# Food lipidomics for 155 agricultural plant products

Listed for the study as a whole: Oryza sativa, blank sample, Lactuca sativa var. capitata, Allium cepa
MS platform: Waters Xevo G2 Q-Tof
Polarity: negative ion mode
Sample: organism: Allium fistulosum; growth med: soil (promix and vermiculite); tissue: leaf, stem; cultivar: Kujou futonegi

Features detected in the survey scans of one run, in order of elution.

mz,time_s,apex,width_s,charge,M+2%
670.460,529,3.4e2,3,-,-
320.720,529,4.5e2,3,-,-
937.523,529,4.3e2,3,-,-
109.043,530,8.1e2,5,-,-
187.947,530,2.8e2,3,-,-
672.475,530,5.2e2,3,-,-
137.007,530,2.6e2,3,-,-
115.917,530,3.0e2,2,-,-
617.611,530,2.6e2,3,-,-
485.279,530,2.2e2,4,-,-
138.021,530,2.2e2,3,-,-
937.543,531,3.7e2,3,-,-
221.839,531,3.7e2,3,-,-
195.811,531,5.4e2,3,-,-
693.454,531,4.4e2,12,-,-
182.839,531,3.3e2,3,-,-
124.055,532,2.0e2,4,-,-
101.933,532,4.0e2,2,-,-
767.427,532,3.1e2,2,-,-
158.973,532,7.4e2,3,-,-
219.848,533,4.6e2,3,-,-
144.883,533,4.6e2,3,-,-
197.804,533,4.1e2,3,-,-
946.769,533,3.4e2,1,-,-
187.945,533,3.4e2,1,-,-
673.471,533,2.8e2,2,-,-
937.525,533,2.2e2,3,-,-
142.881,534,4.2e2,3,-,-
757.455,534,2.6e2,2,-,-
430.633,534,2.4e2,2,-,-
124.050,534,2.6e2,1,-,-
136.049,534,2.6e2,2,-,-
195.812,535,5.5e2,2,-,-
219.844,535,5.2e2,2,-,-
322.717,535,4.6e2,3,-,-
769.424,535,2.0e2,1,-,-
870.628,535,3.4e2,2,-,-
696.471,536,4.2e2,9,-,-
122.030,536,2.8e2,1,-,-
102.933,536,2.8e2,2,-,-
691.423,536,3.4e2,2,-,-
221.845,536,4.2e2,4,-,-
697.490,536,5.1e2,2,-,-
195.817,536,3.6e2,3,-,-
139.009,536,2.6e2,1,-,-
106.039,537,6.8e2,2,-,-
672.461,537,5.4e2,2,-,-
127.051,537,2.3e2,3,-,-
322.714,538,3.2e2,2,-,-
187.940,538,2.0e2,3,-,-
134.034,538,4.6e2,1,-,-
937.536,539,6.6e2,2,-,-
939.528,539,3.8e2,4,1,-
123.057,539,4.1e2,3,-,-
691.448,539,2.9e2,3,-,-
219.849,540,4.9e2,3,-,-
199.805,540,3.9e2,3,-,-
146.970,540,2.5e2,2,-,-
255.822,540,4.2e2,2,-,-
257.821,540,2.0e2,2,-,-
123.054,541,4.1e2,1,-,-
673.475,541,2.9e2,3,-,-
691.437,542,7.9e2,1,-,-
101.931,542,3.5e2,2,-,-
201.949,542,2.2e2,2,-,-
673.485,542,1.9e2,3,-,-
951.508,543,2.3e2,2,-,-
221.845,543,2.0e2,2,-,-
159.976,543,2.1e2,2,-,-
937.506,543,2.0e2,2,-,-
669.437,543,7.9e2,3,-,-
199.807,543,5.0e2,1,-,-
769.431,543,2.4e2,2,-,-
255.820,544,2.5e2,1,-,-
219.844,544,4.8e2,1,-,-
150.065,544,3.5e2,2,-,-
148.053,544,3.3e2,1,-,-
144.881,544,6.0e2,4,-,-
318.717,545,3.6e2,2,-,-
257.816,545,2.8e2,3,-,-
182.833,545,2.0e2,3,-,-
130.041,545,2.0e2,2,-,-
219.847,545,4.8e2,3,-,-
324.710,545,3.5e2,4,-,-
697.481,546,3.8e2,11,-,-
673.469,546,3.6e2,2,-,-
221.841,546,3.3e2,3,-,-
110.043,546,2.8e2,3,-,-
694.443,546,1.9e2,3,-,-
696.475,546,3.5e2,4,-,-
255.819,546,2.0e2,2,-,-
101.933,546,6.4e2,1,-,-
691.430,547,4.4e2,2,1,-
199.809,547,4.2e2,3,-,-
756.443,547,2.0e2,2,-,-
672.474,547,4.0e2,8,-,-
124.052,548,2.7e2,2,-,-
102.934,548,2.0e2,2,-,-
137.034,548,3.2e2,1,-,-
134.036,549,3.4e2,4,-,-
146.965,549,2.6e2,2,-,-
673.484,549,2.2e2,3,-,-
113.000,549,3.6e2,2,-,-
162.841,549,6.3e2,2,-,-
169.877,549,2.7e2,1,-,-
159.973,550,4.7e2,1,-,-
106.041,550,3.3e2,3,-,-
138.066,550,3.1e2,3,-,-
123.055,550,3.0e2,4,-,-
696.485,550,3.0e2,3,-,-
136.050,550,2.0e2,5,-,-
976.810,550,4.2e2,2,-,-
937.533,550,3.6e2,6,-,-
195.811,550,5.1e2,2,-,-
995.795,550,4.7e2,4,-,-
921.855,550,3.4e2,1,-,-
693.458,550,3.2e2,2,-,-
257.818,551,2.8e2,3,-,-
692.431,551,2.8e2,3,-,-
195.807,551,4.4e2,2,-,-
101.936,551,3.2e2,2,-,-
322.718,551,2.4e2,2,-,-
698.471,552,2.6e2,2,-,-
976.820,552,7.7e2,3,-,-
187.944,552,3.0e2,3,-,-
197.805,552,4.2e2,3,-,-
670.438,552,2.9e2,2,-,-
961.820,553,2.0e2,2,-,-
219.847,553,4.4e2,4,-,-
696.469,553,5.6e2,4,-,-
672.456,553,4.9e2,1,-,-
769.416,553,3.5e2,2,-,-
693.459,553,2.8e2,1,-,-
144.879,554,7.2e2,2,-,-
124.052,554,2.5e2,2,-,-
146.966,554,2.4e2,4,-,-
195.811,554,5.6e2,2,-,-
672.468,554,5.2e2,2,-,-
199.803,554,3.8e2,3,-,-
320.712,555,4.3e2,3,-,-
101.935,555,2.9e2,3,-,-
322.714,555,3.5e2,2,-,-
224.898,555,2.4e2,1,-,-
939.524,555,2.3e2,2,-,-
255.824,555,2.2e2,3,-,-
697.484,556,4.5e2,4,-,-
693.453,556,3.1e2,1,-,-
938.534,556,3.0e2,2,-,-
756.437,556,2.2e2,2,-,-
137.012,556,3.2e2,3,-,-
195.809,557,5.9e2,2,-,-
219.843,557,5.3e2,2,-,-
139.009,557,3.3e2,3,-,-
673.467,557,2.8e2,2,-,-
670.447,557,4.1e2,3,-,-
127.050,557,2.2e2,6,-,-
322.716,557,4.7e2,4,-,-
124.050,557,3.4e2,2,-,-
694.450,557,2.6e2,3,-,-
134.037,558,3.7e2,2,-,-
324.713,558,2.8e2,3,-,-
976.824,558,6.2e2,1,-,-
322.710,558,3.1e2,2,-,-
670.457,559,7.7e2,5,-,-
696.471,559,4.6e2,3,-,-
937.524,559,4.2e2,1,-,-
973.796,559,2.9e2,1,-,-
123.057,559,2.2e2,3,-,-
231.938,559,7.8e2,1,-,-
221.844,559,3.6e2,3,-,-
120.055,559,3.4e2,1,-,-
257.821,559,2.2e2,4,-,-
938.529,560,3.0e2,5,-,-
672.453,560,6.0e2,3,-,-
694.448,560,2.7e2,2,-,-
148.051,560,2.2e2,2,-,-
951.524,560,2.0e2,3,-,-
697.470,560,6.5e2,4,-,-
937.522,560,5.7e2,2,-,-
159.980,560,2.0e2,2,-,-
221.849,561,2.8e2,2,-,-
106.041,561,3.0e2,7,-,-
320.712,561,2.4e2,2,-,-
951.509,561,3.5e2,2,-,-
245.945,561,2.7e2,3,-,-
134.034,561,2.6e2,2,-,-
199.806,562,3.9e2,2,-,-
123.054,562,2.3e2,1,-,-
282.919,562,2.1e2,2,-,-
157.928,562,3.1e2,1,-,-
142.879,562,3.0e2,2,-,-
693.449,563,3.1e2,2,-,-
221.842,563,2.9e2,2,-,-
670.444,563,4.2e2,1,-,-
197.810,563,7.3e2,2,-,-
219.844,563,4.7e2,4,-,-
221.836,563,2.7e2,3,-,-
377.274,563,2.1e2,2,-,-
672.477,564,6.2e2,4,-,-
691.427,564,2.5e2,2,-,-
